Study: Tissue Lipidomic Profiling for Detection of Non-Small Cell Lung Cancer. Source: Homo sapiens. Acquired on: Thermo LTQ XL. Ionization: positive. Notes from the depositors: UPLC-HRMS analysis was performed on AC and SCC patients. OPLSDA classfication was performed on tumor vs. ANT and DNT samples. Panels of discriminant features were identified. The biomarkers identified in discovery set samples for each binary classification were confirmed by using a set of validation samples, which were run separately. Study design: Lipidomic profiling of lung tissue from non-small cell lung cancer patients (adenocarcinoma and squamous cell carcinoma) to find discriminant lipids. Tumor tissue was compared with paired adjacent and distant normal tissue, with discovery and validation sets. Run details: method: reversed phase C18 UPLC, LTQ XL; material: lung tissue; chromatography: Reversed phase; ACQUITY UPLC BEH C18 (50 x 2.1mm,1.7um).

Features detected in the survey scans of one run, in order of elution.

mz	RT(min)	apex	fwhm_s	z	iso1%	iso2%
337.103	4.75	1.5e3	26	-	-	-
195.123	4.79	2.2e4	12	-	-	-
104.106	4.79	1.0e4	38	-	-	-
158.963	4.79	6.9e3	68	-	-	-
274.276	4.79	4.7e3	50	-	-	-
469.361	4.79	3.3e3	9	-	-	-
158.095	4.79	2.8e3	52	-	-	-
241.812	4.79	2.7e3	28	-	-	-
216.158	4.79	2.7e3	26	-	-	-
442.403	4.79	2.5e3	31	-	-	-
172.134	4.79	2.4e3	21	-	-	-
258.171	4.79	2.2e3	33	-	-	-
179.090	4.79	2.1e3	45	-	-	-
797.213	4.79	2.0e3	35	-	-	-
338.331	4.79	2.0e3	38	-	-	-
169.121	4.79	1.9e3	28	-	-	-
428.381	4.83	1.4e4	59	-	-	-
199.304	4.83	5.2e3	21	-	-	-
430.285	4.83	3.6e3	54	-	-	-
206.088	4.83	2.9e3	45	-	-	-
62.059	4.83	2.3e3	17	-	-	-
111.055	4.83	1.9e3	28	-	-	-
213.148	4.83	1.7e3	21	-	-	-
88.075	4.87	3.9e4	21	-	-	-
273.493	4.87	5.7e3	64	-	-	-
352.318	4.87	2.0e3	12	-	-	-
428.386	4.91	1.0e4	7	-	-	-
386.258	4.91	3.1e3	106	-	-	-
408.305	4.91	2.9e3	50	-	-	-
296.257	4.91	2.2e3	24	-	-	-
69.637	4.91	2.1e3	66	-	-	-
185.116	4.91	1.6e3	16	-	-	-
60.044	4.95	5.1e4	52	-	-	-
199.308	4.95	7.7e3	21	-	-	-
429.885	4.95	4.0e3	26	-	-	-
661.523	4.95	3.7e3	12	-	-	-
97.039	4.95	2.5e3	31	-	-	-
143.081	4.95	2.2e3	26	-	-	-
466.811	4.95	1.8e3	26	-	-	-
159.112	4.95	1.6e3	24	-	-	-
54.120	4.95	1.5e3	31	-	-	-
61.064	4.98	5.9e4	50	-	-	-
220.933	4.98	1.3e4	75	-	-	-
495.329	4.98	3.1e3	24	-	-	-
1229.870	4.98	2.8e3	21	-	-	-
132.102	4.98	2.8e3	31	-	-	-
429.238	4.98	2.6e3	43	-	-	-
124.038	4.98	2.4e3	75	-	-	-
539.357	4.98	2.0e3	16	-	-	-
174.128	5.02	4.2e3	31	-	-	-
218.140	5.02	3.2e3	52	-	-	-
143.117	5.02	2.5e3	141	-	-	-
197.499	5.02	2.3e3	28	-	-	-
100.075	5.02	2.3e3	16	-	-	-
54.117	5.02	2.2e3	40	-	-	-
282.932	5.02	1.8e3	28	-	-	-
393.289	5.02	1.8e3	21	-	-	-
78.959	5.02	1.7e3	12	-	-	-
788.538	5.06	6.8e3	14	1	39	-
136.061	5.06	4.7e3	42	-	-	-
212.150	5.06	4.5e3	19	-	-	-
168.124	5.06	3.9e3	68	-	-	-
473.315	5.06	3.0e3	42	-	-	-
967.245	5.06	3.0e3	24	-	-	-
162.111	5.06	2.8e3	38	-	-	-
384.335	5.06	2.8e3	64	-	-	-
174.111	5.06	2.4e3	42	-	-	-
284.293	5.06	2.1e3	42	-	-	-
54.116	5.06	2.1e3	42	-	-	-
423.025	5.06	1.9e3	21	-	-	-
360.360	5.06	1.7e3	19	-	-	-
53.551	5.06	1.6e3	21	-	-	-
83.075	5.06	1.4e3	24	-	-	-
462.144	5.10	4.4e4	12	1	19	16
366.371	5.10	3.3e4	9	-	-	-
100.111	5.10	7.6e3	68	-	-	-
719.564	5.10	4.8e3	16	-	-	-
538.522	5.10	4.7e3	14	-	-	-
220.936	5.10	4.2e3	42	-	-	-
72.080	5.10	4.1e3	19	-	-	-
302.142	5.10	3.1e3	33	-	-	-
125.987	5.10	2.9e3	14	-	-	-
340.355	5.14	1.3e4	12	-	-	-
205.085	5.14	1.2e4	105	-	-	-
463.141	5.14	7.8e3	14	-	-	-
538.515	5.14	6.7e3	19	-	-	-
116.106	5.14	3.9e3	47	-	-	-
362.336	5.14	2.3e3	9	-	-	-
151.034	5.14	2.2e3	33	-	-	-
88.075	5.18	3.9e4	16	-	-	-
413.263	5.18	1.5e4	118	1	26	-
414.272	5.18	3.2e3	12	-	-	-
356.907	5.18	2.8e3	61	-	-	-
168.015	5.18	2.4e3	54	-	-	-
255.943	5.18	1.7e3	45	-	-	-
249.620	5.18	1.6e3	66	-	-	-
197.420	5.22	1.0e4	24	-	-	-
184.171	5.22	4.5e3	94	-	-	-
288.923	5.22	2.7e3	49	-	-	-
408.309	5.22	2.6e3	38	-	-	-
